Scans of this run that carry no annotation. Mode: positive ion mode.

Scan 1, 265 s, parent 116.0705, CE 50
116.071	21
70.065	100

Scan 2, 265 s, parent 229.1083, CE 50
86.096	1
70.065	100

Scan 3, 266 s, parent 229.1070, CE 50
86.096	2
70.065	100

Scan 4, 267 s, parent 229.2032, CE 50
116.071	1
86.096	2
70.065	100

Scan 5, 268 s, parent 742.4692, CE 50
605.191	96
385.944	100
364.782	90
124.014	97

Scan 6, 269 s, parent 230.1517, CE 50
116.071	1
87.100	2
86.096	2
71.068	52
70.065	100

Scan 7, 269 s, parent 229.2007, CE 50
116.071	2
86.096	2
70.065	100

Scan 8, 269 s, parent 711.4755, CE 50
254.151	48
228.435	38
228.404	52
155.081	92
127.087	100
92.532	16

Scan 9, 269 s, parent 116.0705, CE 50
116.071	21
70.065	100

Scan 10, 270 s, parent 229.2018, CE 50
116.071	2
86.096	2
70.065	100

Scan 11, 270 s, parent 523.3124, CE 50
345.768	33
340.020	32
154.107	38
120.081	46
110.072	35
80.968	35
70.065	100

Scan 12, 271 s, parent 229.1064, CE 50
116.071	2
86.096	3
70.065	100

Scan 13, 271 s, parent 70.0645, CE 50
70.065	100
68.049	1
43.054	1
41.038	1

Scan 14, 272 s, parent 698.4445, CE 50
488.730	39
254.151	40
202.112	32
201.977	36
179.048	35
155.082	69
127.087	100
86.097	33

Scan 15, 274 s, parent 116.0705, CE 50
116.071	21
70.065	100

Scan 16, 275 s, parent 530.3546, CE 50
229.155	33
86.097	62
72.081	14
70.065	100

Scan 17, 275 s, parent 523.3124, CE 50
229.154	31
194.803	26
120.081	88
110.071	47
86.096	52
70.065	100

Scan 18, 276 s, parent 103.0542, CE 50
103.054	100
95.049	15
86.096	3
77.038	21
51.023	1

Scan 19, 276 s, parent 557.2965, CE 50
338.904	28
322.657	27
255.028	25
70.065	100

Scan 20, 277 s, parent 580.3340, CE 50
263.139	20
228.429	68
228.398	21
188.756	13
180.441	11
119.619	12
101.831	10
94.875	12
84.488	11
70.065	100
64.475	10
63.606	10

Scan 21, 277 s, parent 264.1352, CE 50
121.085	1
71.068	37
70.065	100

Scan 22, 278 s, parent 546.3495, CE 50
229.155	33
116.071	12
86.096	14
70.065	100

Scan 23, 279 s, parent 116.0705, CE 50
116.071	21
70.065	100

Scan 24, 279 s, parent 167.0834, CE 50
132.053	2
121.084	100
120.081	15
108.052	2
107.049	1
104.058	15
103.054	2
94.073	2
80.058	1

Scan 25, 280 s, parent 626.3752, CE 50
600.613	36
425.799	43
247.150	32
191.905	32
187.146	48
86.097	63
70.065	100

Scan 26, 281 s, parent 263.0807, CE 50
120.081	1
70.065	100

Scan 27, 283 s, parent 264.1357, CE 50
71.068	37
70.065	100

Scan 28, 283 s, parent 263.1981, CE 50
120.081	1
70.065	100

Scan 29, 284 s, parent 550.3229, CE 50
263.140	15
175.008	13
84.957	8
70.065	100

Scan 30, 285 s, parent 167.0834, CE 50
132.052	2
121.084	100
120.081	15
108.053	2
104.057	13
103.054	3
94.073	2
80.057	1

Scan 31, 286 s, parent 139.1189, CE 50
139.120	3
92.110	100
88.087	2
70.065	2
47.053	15
46.064	7
44.049	4

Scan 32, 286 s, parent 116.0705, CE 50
116.071	20
70.065	100

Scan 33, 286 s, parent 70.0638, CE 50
70.065	100
68.049	1
43.054	1

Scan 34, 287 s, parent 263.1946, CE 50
228.419	1
120.081	1
70.065	100

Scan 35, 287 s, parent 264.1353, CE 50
71.068	35
70.065	100

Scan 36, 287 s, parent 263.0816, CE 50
228.410	2
120.080	1
70.065	100

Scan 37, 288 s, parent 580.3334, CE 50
527.148	7
336.469	9
263.139	22
259.611	10
228.436	17
228.405	40
114.731	8
94.674	8
70.065	100

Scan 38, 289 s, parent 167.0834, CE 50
132.053	2
121.084	100
120.081	13
108.052	3
104.057	13
103.054	3
94.073	2
92.058	1
80.057	1

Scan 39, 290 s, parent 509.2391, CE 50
228.459	32
228.411	100
228.356	13
223.034	15
184.737	19
124.790	20
70.065	17
61.875	17
61.478	15

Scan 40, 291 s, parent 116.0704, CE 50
116.071	20
70.065	100

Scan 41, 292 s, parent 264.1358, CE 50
121.084	1
71.068	36
70.065	100

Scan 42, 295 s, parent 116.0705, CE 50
116.071	21
70.065	100

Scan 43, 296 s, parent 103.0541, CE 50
103.054	100
95.049	13
86.096	5
77.038	20
51.023	1

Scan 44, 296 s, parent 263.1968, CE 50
120.081	1
70.065	100

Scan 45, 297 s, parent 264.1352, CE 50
121.084	1
71.068	38
70.065	100

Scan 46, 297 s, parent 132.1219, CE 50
86.096	100
44.049	13
43.054	2
41.038	2

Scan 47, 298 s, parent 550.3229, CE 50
355.041	3
263.138	15
136.076	6
70.065	100

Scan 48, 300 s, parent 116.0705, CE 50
116.071	20
70.065	100

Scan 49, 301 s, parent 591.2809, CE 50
467.668	21
357.839	22
95.914	18
70.065	100

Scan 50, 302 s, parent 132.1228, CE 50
86.096	100
44.049	12
43.054	3
41.038	2

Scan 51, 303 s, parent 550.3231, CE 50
263.140	17
238.809	6
72.081	5
70.065	100

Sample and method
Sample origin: Escherichia coli
MS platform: Thermo Orbitrap Exploris 240
Dose: 4x MIC
Time: 0 h
Material: culture supernatant
Strain: clinical isolate
Study: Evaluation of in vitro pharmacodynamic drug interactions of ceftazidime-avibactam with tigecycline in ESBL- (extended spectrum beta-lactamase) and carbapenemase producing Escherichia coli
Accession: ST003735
